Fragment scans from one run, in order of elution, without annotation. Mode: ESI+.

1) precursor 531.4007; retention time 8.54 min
m/z        Rel. Int.
454.4000   27
425.3141   42
407.3020   53
367.2649   66
350.2634   56
349.2592   28
293.2324   30
292.2311   52
292.1912   32
291.2195   237
245.2249   28
234.1763   47
233.1751   488
231.2441   37
231.1953   87
231.1582   38
191.1762   25
177.1356   26
176.1318   58
175.1319   868
174.1568   85
173.1535   642
171.1041   38
158.1090   30
157.1193   62
147.0432   24
135.1019   28
118.0924   60
117.0900   1000
116.1120   64
115.1123   479
115.0732   160
102.0948   58
101.0953   108
99.0799    41
97.0960    30

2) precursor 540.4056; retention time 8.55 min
m/z        Rel. Int.
538.5393   109
537.5338   86
487.3246   81
485.3412   63
429.2808   98
407.3014   47
387.2770   73
371.2332   115
369.2672   73
349.2553   80
347.2877   45
307.2451   54
293.2339   59
291.2147   109
289.2367   102
283.2775   43
282.2796   256
281.2900   51
272.2740   56
271.2585   96
249.2105   107
243.1749   58
234.1755   75
233.1728   131
231.1930   191
214.1593   70
185.1446   68
176.1362   54
175.1298   180
174.1555   75
173.1536   1000
159.1371   67
117.0916   301
115.1118   735
101.0949   52
81.0303    119

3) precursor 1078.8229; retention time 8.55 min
m/z        Rel. Int.
1078.8203  1000
1075.7661  42
1075.7223  86
1075.6786  50
749.5626   40
704.5382   61
622.4480   40
621.4086   39
615.4321   49
591.4104   46
564.4323   40
537.2657   53
526.3138   47
507.3601   43
457.2877   76
431.2785   46
407.2371   62
389.1592   56
360.2406   40
345.0716   53
327.3373   55
300.0484   41
299.1618   53
290.2436   55
265.1582   42
233.1650   56
231.1895   137
227.1852   40
194.1468   40
189.1449   48
184.0759   53
174.1431   42
173.1527   304
165.0937   45
117.0905   59
115.1118   237

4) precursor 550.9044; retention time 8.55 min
m/z        Rel. Int.
549.3550   211
535.4618   621
533.3873   166
506.3323   275
504.3454   250
430.2921   202
427.3090   177
421.3183   199
389.2575   289
299.2565   185
291.1568   494
277.1749   219
272.2003   208
249.1850   298
235.2031   208
233.1755   326
231.2014   272
222.0969   236
214.1579   334
209.1514   244
209.1183   202
187.1552   202
181.0899   199
175.1311   166
173.1520   1000
171.1381   216
137.0992   183
133.0961   191
121.1004   180
117.0892   416
115.1106   494
111.1141   166
95.0837    242
95.0504    174
91.0501    202

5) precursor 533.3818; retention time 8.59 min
m/z        Rel. Int.
533.3796   1000
531.3562   112
530.3766   81
475.2927   72
467.2575   67
350.2388   67
349.2632   79
293.1702   70
282.2688   54
280.2619   57
277.1740   76
277.1463   64
273.1951   52
261.1559   67
258.1573   54
255.2270   97
254.2421   54
251.0469   59
243.1690   51
233.1738   62
231.1979   72
219.2153   62
209.1465   57
193.2073   50
193.1263   51
186.0841   98
177.1149   68
174.1637   132
173.1485   106
149.1303   83
135.0781   77
117.0902   157
115.1131   225
115.0747   113
102.1002   118
85.1022    80

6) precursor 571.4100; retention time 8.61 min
m/z        Rel. Int.
561.4001   34
543.3895   45
503.3561   40
487.3265   60
485.3438   59
445.3164   33
429.2822   113
407.2951   45
387.2740   52
371.2405   87
369.2604   62
349.2552   51
347.2789   68
313.1971   32
311.2178   33
307.2462   45
291.2171   116
289.2336   84
272.1983   66
243.1736   136
234.1821   42
233.1750   281
232.2022   41
231.1948   318
214.1543   233
185.1335   175
176.1356   44
175.1326   341
174.1564   84
173.1526   1000
117.0906   442
116.1171   33
115.1112   523
115.0764   34
101.0959   89
81.0298    93

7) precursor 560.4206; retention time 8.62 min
m/z        Rel. Int.
523.3903   18
483.3532   17
425.3083   16
407.2984   41
367.2681   34
350.2646   36
349.2579   110
309.2276   24
292.2176   35
291.2166   178
251.1862   44
249.2079   15
234.1781   79
233.1745   433
232.1925   17
231.1948   73
231.1633   26
177.1429   19
176.1348   55
175.1324   756
174.1581   51
173.1527   712
173.1215   18
159.1378   43
157.1194   24
135.1013   24
119.1022   19
118.0932   57
117.0911   1000
116.1158   60
115.1114   692
115.0747   107
101.0949   83
101.0612   21
99.0820    36
97.1005    15

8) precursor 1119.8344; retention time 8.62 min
m/z        Rel. Int.
1119.8303  193
597.4561   28
539.4202   21
523.3818   30
521.4076   28
481.3743   44
465.3345   35
463.3627   28
423.3263   22
407.2959   38
405.3218   59
365.2910   69
349.2557   59
348.2788   32
347.2759   121
308.2496   27
307.2459   84
293.2301   31
291.2171   45
290.2410   40
289.2360   216
249.2044   122
247.1884   27
233.1766   69
232.1975   77
231.1943   487
191.1618   38
189.1442   22
175.1321   71
174.1565   112
173.1530   1000
173.1179   24
159.1394   24
117.0917   57
115.1111   320
101.0969   41

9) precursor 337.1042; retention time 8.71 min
m/z        Rel. Int.
337.1047   1000
335.3064   106
335.2206   170
335.1844   304
303.1991   98
291.2079   48
289.2516   108
265.1064   120
237.2265   94
191.1853   106
182.1096   126
162.0657   76
83.0826    118

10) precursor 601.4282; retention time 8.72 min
m/z        Rel. Int.
599.4445   508
599.3818   143
563.3796   119
485.3425   177
389.2491   135
330.2526   132
319.1537   115
307.2357   135
295.1433   150
289.2462   393
283.1521   137
273.1442   132
247.1869   121
243.1720   121
234.1773   241
233.1764   294
231.1925   519
223.1637   130
175.1317   272
174.1555   190
173.1520   764
168.1052   126
159.1420   150
157.1257   163
138.0665   146
124.0871   126
117.1114   137
117.0904   424
116.1174   133
115.1126   1000
115.0734   122
101.0960   128
99.0773    229
97.0996    154
81.0302    227

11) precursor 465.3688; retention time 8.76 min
m/z        Rel. Int.
465.3745   1000
463.2594   69
463.2216   63
423.3275   73
422.4079   69
359.2152   55
335.2100   58
321.3080   54
299.0630   51
298.9734   77
290.1785   92
283.2639   134
281.1681   45
277.1221   65
273.2287   87
250.1086   54
239.1485   59
233.1890   44
232.1471   72
225.0351   50
211.1684   51
209.1573   218
208.1672   48
195.0634   85
184.1716   92
182.1230   101
181.1185   80
167.1088   116
166.0509   78
165.1274   95
150.0650   80
143.1086   153
123.0726   81
123.0402   54
117.0948   125
101.0595   72

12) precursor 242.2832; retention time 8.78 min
m/z        Rel. Int.
242.2813   1000
225.1464   95
224.0956   36
202.1010   110
165.0885   56
164.1506   54

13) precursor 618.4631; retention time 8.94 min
m/z        Rel. Int.
602.0519   25
541.4045   27
523.3790   41
466.3498   39
465.3384   36
425.3147   59
408.3068   35
407.3019   81
368.2781   26
367.2687   33
365.2866   26
349.2570   118
309.2308   62
292.2255   61
291.2167   261
234.1793   65
233.1726   518
231.1959   228
215.1608   43
204.1520   36
176.1353   82
175.1324   664
174.1555   160
173.1534   924
173.1052   26
159.1381   63
157.1238   31
135.1064   26
118.0921   45
117.0903   1000
116.1114   26
115.1113   583
115.0741   77
101.0979   80
99.0820    32
87.0411    29

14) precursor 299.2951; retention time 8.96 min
m/z        Rel. Int.
297.1928   157
289.2849   302
283.1929   239
279.2955   78
275.2613   117
272.2663   149
271.2920   125
271.2582   1000
263.1642   93
258.2677   149
242.1484   189
241.2133   121
240.1302   189
233.2224   149
227.2025   182
224.1289   235
191.1102   206
177.1612   203
171.1310   182
149.1381   185
113.0560   271
95.0845    256

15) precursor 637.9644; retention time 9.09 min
m/z        Rel. Int.
637.9690   444
619.4575   215
485.3454   229
440.2858   139
369.2517   219
347.2715   181
339.2657   153
331.2096   135
309.2321   130
307.2468   126
303.2396   130
273.1701   189
272.6971   215
260.1586   126
249.1949   161
232.1996   307
231.1961   813
221.1393   159
217.1521   141
207.0927   175
191.1647   191
185.1328   251
179.1079   141
174.1642   229
174.1187   135
173.1532   1000
127.0711   165
117.0932   239
115.1109   295
115.0783   129

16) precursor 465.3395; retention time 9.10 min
m/z        Rel. Int.
463.4049   181
463.2683   219
462.3565   106
449.2774   94
431.3776   208
419.4069   253
397.2259   204
393.1793   121
383.3400   219
373.0894   230
367.3415   181
366.3337   725
316.3082   204
300.0747   185
299.0564   257
297.0876   140
295.1546   174
267.0095   128
239.1541   219
225.0396   185
212.1670   468
209.1855   196
195.1322   241
193.1219   189
181.1117   42
179.1758   204
179.1058   117
159.1181   121
156.1013   1000
152.1133   117
143.0729   275
135.1139   155
128.0731   332
111.0768   260
105.0867   57
97.0623    200

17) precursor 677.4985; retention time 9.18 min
m/z        Rel. Int.
657.4778   31
581.4163   42
523.3887   73
481.3680   28
465.3447   68
407.3028   55
367.2730   27
350.2606   65
349.2557   122
347.2754   22
309.2271   34
307.2380   34
291.2148   287
289.2401   88
249.2174   39
234.1824   32
233.1742   432
232.1944   42
231.1951   274
231.1639   34
195.1577   24
191.1627   32
176.1388   60
175.1321   511
174.1559   151
173.1530   1000
173.1184   64
166.1356   28
159.1382   40
145.1212   34
117.0906   634
116.1158   41
115.1119   475
115.0734   32
101.0958   87
99.0780    34

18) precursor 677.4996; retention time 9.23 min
m/z        Rel. Int.
639.4681   23
599.4230   31
541.3874   20
523.4050   37
523.3717   55
465.3389   79
425.3051   22
407.2982   149
367.2728   26
350.2578   32
349.2564   108
347.2780   29
309.2292   22
293.2160   24
292.2209   31
291.2145   175
249.2032   53
234.1787   34
233.1734   379
232.1990   50
231.1955   199
231.1606   38
204.1548   27
191.1648   30
176.1351   34
175.1320   545
174.1564   81
173.1526   1000
159.1375   44
157.1231   32
135.0999   24
117.0903   469
116.1149   61
115.1117   555
115.0740   88
101.0985   26

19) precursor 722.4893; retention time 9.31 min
m/z        Rel. Int.
719.6588   54
704.6995   65
666.4428   38
665.4608   69
664.4547   388
663.4534   1000
662.4031   43
608.3899   208
607.3860   419
553.3344   53
552.3350   246
551.3278   376
496.2711   162
495.2607   492
483.3711   39
441.2154   41
440.2042   129
439.2020   276
424.7961   37
383.1407   185
328.0825   45
327.0748   160
291.2250   41
251.0401   55
241.2245   39
234.1869   58
233.1745   56
177.1185   55
175.1347   47
172.1412   81
157.1210   46
135.1151   39
133.0844   40
131.0694   40
130.0609   37
117.0899   88

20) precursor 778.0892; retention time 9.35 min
m/z        Rel. Int.
778.0871   196
760.7877   145
736.0317   238
719.3121   93
693.9945   1000
581.9858   117
561.9717   221
524.5101   138
489.3027   156
450.9639   138
447.9660   140
445.1062   107
429.9569   126
420.9130   208
395.3795   103
379.2310   112
349.2490   121
315.9445   112
314.3051   130
310.3114   124
292.2917   121
291.2271   189
291.1880   121
291.1505   135
264.2781   189
262.1929   96
255.1639   145
253.9266   158
246.9169   93
244.2933   119
236.9574   156
233.1653   93
201.1555   151
187.1073   91
161.1176   168
157.1171   103

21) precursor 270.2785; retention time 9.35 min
m/z        Rel. Int.
270.2757   1000
251.1591   228
225.1502   118
217.1358   149
215.1532   54
179.1065   92
171.1138   51
169.1220   195
151.1072   182

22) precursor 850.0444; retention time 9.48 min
m/z        Rel. Int.
809.0070   211
808.0037   1000
742.4763   33
676.9769   63
675.9671   100
655.9964   52
583.9896   60
567.3871   38
563.9917   60
543.9652   74
461.3108   37
452.9475   49
451.9504   34
449.9474   34
431.9562   34
339.9398   69
329.9706   40
319.9336   35
299.9272   61
298.9131   60
292.2234   36
253.2168   41
251.1862   37
233.9236   31
233.1737   34
227.9256   47
225.1876   53
203.1278   71
191.1256   33
175.1374   75
157.1297   38
131.1033   33
117.0902   82
102.0672   39
101.0595   69
87.0428    101

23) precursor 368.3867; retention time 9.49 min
m/z        Rel. Int.
368.3855   1000
366.1443   127
353.1854   48
350.3333   77
349.2699   64
250.9657   89
239.1618   53
221.1824   61
198.1508   66
187.1462   56
163.0389   70
151.1102   57
130.1210   67
125.0945   84

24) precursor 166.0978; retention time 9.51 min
m/z        Rel. Int.
166.0965   1000
124.0845   224

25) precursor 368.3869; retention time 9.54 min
m/z        Rel. Int.
368.3882   1000
355.0646   99
350.2605   34
349.2095   60
324.3307   89
321.3135   57
307.1835   92
289.1812   79
266.9924   46
247.2402   98
240.1679   66
238.1877   70
229.1911   27
194.1983   98
181.0823   72
137.1345   82
129.9971   79
114.0884   66
97.0991    70
95.8873    36

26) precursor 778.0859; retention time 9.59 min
m/z        Rel. Int.
778.0779   524
767.5036   123
736.0311   725
698.5182   208
695.9885   162
695.0131   201
693.9884   1000
606.2781   167
561.9833   175
538.3471   165
527.3885   170
509.4459   157
493.4340   180
487.4226   152
449.9532   146
429.9516   118
357.9471   123
353.1383   131
345.2820   170
317.9400   144
313.2011   165
298.2807   301
297.2740   152
289.9372   139
278.3009   185
273.2074   139
246.9180   123
236.9669   193
233.1749   512
215.9706   121
173.1541   383
159.1403   363
158.1287   129
117.0938   434
115.1148   363
115.0758   123

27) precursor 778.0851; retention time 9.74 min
m/z        Rel. Int.
778.0840   256
774.5577   137
736.0211   168
695.0060   318
693.9872   1000
678.4780   129
582.9738   154
561.9608   240
513.9769   102
469.9765   105
450.9635   100
430.9628   113
337.9456   98
327.9862   109
317.9343   266
284.2639   119
283.2575   135
282.2767   123
282.2549   125
273.1652   115
269.2439   102
265.2670   207
264.2810   102
252.2647   98
233.1691   258
231.1926   135
227.1996   195
226.9234   98
217.1750   98
215.9691   102
187.1337   127
173.1484   299
169.1172   100
145.1259   100
117.0946   166
115.0771   125

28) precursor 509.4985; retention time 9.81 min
m/z        Rel. Int.
509.4968   622
507.4530   251
507.3755   270
472.4271   134
461.4153   140
421.3676   140
403.2780   143
343.1457   166
338.2329   182
311.2926   163
310.3127   283
309.2940   166
301.2861   163
283.2776   186
282.2795   847
280.2644   280
272.2583   433
268.2586   176
256.2517   163
255.2516   655
254.2465   1000
244.2181   160
239.2346   264
227.2164   280
227.1353   156
226.2138   410
219.2209   248
217.1860   192
201.1048   208
191.0661   163
183.2171   156
171.1423   208
167.0952   234
166.1604   163
142.9333   160
113.0591   156

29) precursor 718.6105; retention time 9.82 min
m/z        Rel. Int.
718.6134   1000
704.7101   18
703.6874   30
702.6935   21
607.3875   22
561.4053   22
471.3968   37
470.3991   36
404.3434   16
403.3414   47
402.3401   157
335.2809   18
334.2741   41
328.2901   18
306.3148   19
301.7289   28
295.2149   17
292.2227   22
266.2157   21
264.2738   38
233.1793   25
231.1958   49
215.1261   19
191.1353   20
175.1316   65
173.1544   118
166.1262   16
157.1262   28
137.1360   17
130.0932   16
117.0928   17
116.1156   21
115.1138   46
101.1007   17
99.0797    24
94.0680    19

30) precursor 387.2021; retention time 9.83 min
m/z        Rel. Int.
385.2607   686
385.1802   562
383.0445   584
341.3672   607
341.1895   607
338.3755   696
327.1711   539
305.9581   1000
289.1668   461
267.1401   517
266.1410   450
227.1250   472
209.1253   472
174.9879   708
135.1227   955

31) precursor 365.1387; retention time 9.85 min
m/z        Rel. Int.
365.1346   1000
363.2110   43
363.1643   60
347.2946   47
306.2133   88
304.1484   83
270.1537   62
238.1827   55
185.1511   74
163.0684   35
126.0678   52
87.0443    118

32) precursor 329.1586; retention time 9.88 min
m/z        Rel. Int.
329.1550   1000
327.1738   222
327.1434   133
269.2439   166
268.1590   191
255.1261   102
252.1702   130
232.0021   158
207.1266   136
197.0780   144
185.1528   180
123.0421   230
98.9837    150

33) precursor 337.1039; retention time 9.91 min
m/z        Rel. Int.
337.1053   1000
335.2470   37
335.2057   52
319.1577   71
290.8911   48
278.1398   21
188.0900   28

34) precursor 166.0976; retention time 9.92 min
m/z        Rel. Int.
166.0962   1000
149.0897   99
148.0846   154
139.0619   103
124.0880   158
120.0831   29
100.1097   26

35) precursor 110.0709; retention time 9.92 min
m/z        Rel. Int.
110.0705   1000
99.5078    50

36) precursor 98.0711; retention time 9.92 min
m/z        Rel. Int.
98.0981    187
98.0732    511
97.0754    1000

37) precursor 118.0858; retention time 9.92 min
m/z        Rel. Int.
118.0843   1000
98.9516    130
80.9348    30

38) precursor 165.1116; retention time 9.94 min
m/z        Rel. Int.
165.1116   1000
151.1497   101
148.0944   127
140.9930   62
115.9613   40
110.0719   88
108.0619   82
107.0608   42
83.0617    91

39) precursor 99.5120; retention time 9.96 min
m/z        Rel. Int.
97.0089    560
90.9498    1000
88.9301    183
88.0020    908

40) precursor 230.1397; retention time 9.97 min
m/z        Rel. Int.
230.1370   1000
219.9093   39
192.9076   36
189.1184   56
186.8999   39
183.9730   69
174.9831   55
163.9610   48
124.0853   69
100.9563   47
84.9578    63

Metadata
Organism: Homo sapiens
MS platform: maXis
Preparation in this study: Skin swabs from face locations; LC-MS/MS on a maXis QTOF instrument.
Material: facial skin swab
Time: day 1, 8 hours after first use
Treatment: Colgate facial cleanser
Project: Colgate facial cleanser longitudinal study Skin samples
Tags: Facial cleanser, skin, temporal
